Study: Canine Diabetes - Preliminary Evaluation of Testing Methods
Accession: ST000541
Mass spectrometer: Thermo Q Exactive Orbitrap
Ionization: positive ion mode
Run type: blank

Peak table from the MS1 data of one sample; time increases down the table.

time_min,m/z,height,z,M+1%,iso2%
0.06,127.050,5.3e5,-,-,-
0.06,138.054,5.1e5,-,-,-
0.06,95.061,3.5e5,-,-,-
0.06,129.066,2.6e5,-,-,-
0.06,151.086,2.5e5,-,-,-
0.06,255.005,6.0e5,-,-,-
0.06,119.517,4.8e5,-,-,-
0.06,195.087,4.4e5,-,-,-
0.06,137.998,4.1e5,-,-,-
0.06,212.984,3.3e5,-,-,-
0.06,91.006,6.4e5,-,-,-
0.06,92.503,6.0e5,-,-,-
0.06,81.520,5.8e5,-,-,-
0.06,113.518,5.2e5,-,-,-
0.06,108.518,4.7e5,-,-,-
0.06,133.033,4.5e5,-,-,-
0.06,105.042,4.5e5,-,-,-
0.06,166.097,4.4e5,-,-,-
0.06,70.991,4.2e5,-,-,-
0.06,165.983,3.3e5,-,-,-
0.06,145.954,3.2e5,-,-,-
0.06,142.991,3.0e5,-,-,-
0.06,143.081,2.3e5,-,-,-
0.06,280.914,2.3e5,-,-,-
0.06,170.961,1.3e5,-,-,-
0.07,78.999,4.5e5,-,-,-
0.07,118.028,3.8e5,-,-,-
0.07,120.025,2.8e5,-,-,-
0.07,94.546,2.8e5,-,-,-
0.07,101.011,2.4e5,-,-,-
0.07,241.883,2.0e5,-,-,-
0.07,158.986,1.5e5,-,-,-
0.07,87.055,1.2e5,-,-,-
0.07,166.122,7.6e4,-,-,-
0.07,312.942,5.5e5,-,-,-
0.07,259.893,5.3e5,-,-,-
0.07,77.001,5.3e5,-,-,-
0.07,271.916,5.3e5,-,-,-
0.07,119.523,5.2e5,-,-,-
0.07,100.932,5.0e5,-,-,-
0.07,285.893,4.8e5,-,-,-
0.07,122.964,4.7e5,-,-,-
0.07,89.002,4.7e5,-,-,-
0.07,305.898,4.5e5,-,-,-
0.07,117.529,4.5e5,-,-,-
0.07,131.035,4.4e5,-,-,-
0.07,318.885,3.5e5,-,-,-
0.07,222.016,3.4e5,-,-,-
0.07,124.076,3.4e5,-,-,-
0.07,215.070,3.4e5,-,-,-
0.07,108.015,3.3e5,-,-,-
0.07,138.091,3.2e5,-,-,-
0.07,190.979,2.6e5,-,-,-
0.07,73.532,1.4e5,-,-,-
0.07,93.503,1.4e5,-,-,-
0.07,116.030,1.3e5,-,-,-
0.07,209.945,1.3e5,-,-,-
0.07,119.527,1.2e5,-,-,-
0.07,108.023,1.0e5,-,-,-
0.07,116.524,6.1e5,-,-,-
0.07,107.517,5.9e5,-,-,-
0.07,201.990,5.6e5,-,-,-
0.07,163.491,4.4e5,-,-,-
0.07,92.522,4.3e5,-,-,-
0.07,96.961,4.1e5,-,-,-
0.07,87.004,4.1e5,-,-,-
0.07,119.013,3.2e5,-,-,-
0.07,166.476,3.1e5,-,-,-
0.07,72.937,3.1e5,-,-,-
0.07,96.514,3.0e5,-,-,-
0.07,164.994,2.8e5,-,-,-
0.07,249.938,2.5e5,-,-,-
0.07,247.943,2.1e5,-,-,-
0.07,126.033,1.9e5,-,-,-
0.07,211.016,1.8e5,-,-,-
0.07,188.457,1.7e5,-,-,-
0.07,161.494,1.4e5,-,-,-
0.08,195.993,6.2e5,-,-,-
0.08,147.970,5.4e5,-,-,-
0.08,167.998,5.1e5,-,-,-
0.08,131.974,4.7e5,-,-,-
0.08,149.988,3.2e5,-,-,-
0.08,126.972,2.8e5,-,-,-
0.08,168.483,2.7e5,-,-,-
0.08,276.896,2.4e5,-,-,-
0.08,190.993,2.3e5,-,-,-
0.08,193.930,2.0e5,-,-,-
0.08,147.030,1.7e5,-,-,-
0.08,114.964,1.7e5,-,-,-
0.08,112.509,1.6e5,-,-,-
0.08,168.138,1.2e5,-,-,-
0.08,192.976,1.2e5,-,-,-
0.08,226.974,3.7e5,-,-,-
0.08,142.977,2.1e5,-,-,-
0.08,214.003,1.9e5,-,-,-
0.08,86.024,1.8e5,-,-,-
0.08,169.997,1.7e5,-,-,-
0.08,162.001,1.3e5,-,-,-
0.08,169.977,1.1e5,-,-,-
0.08,152.478,1.1e5,-,-,-
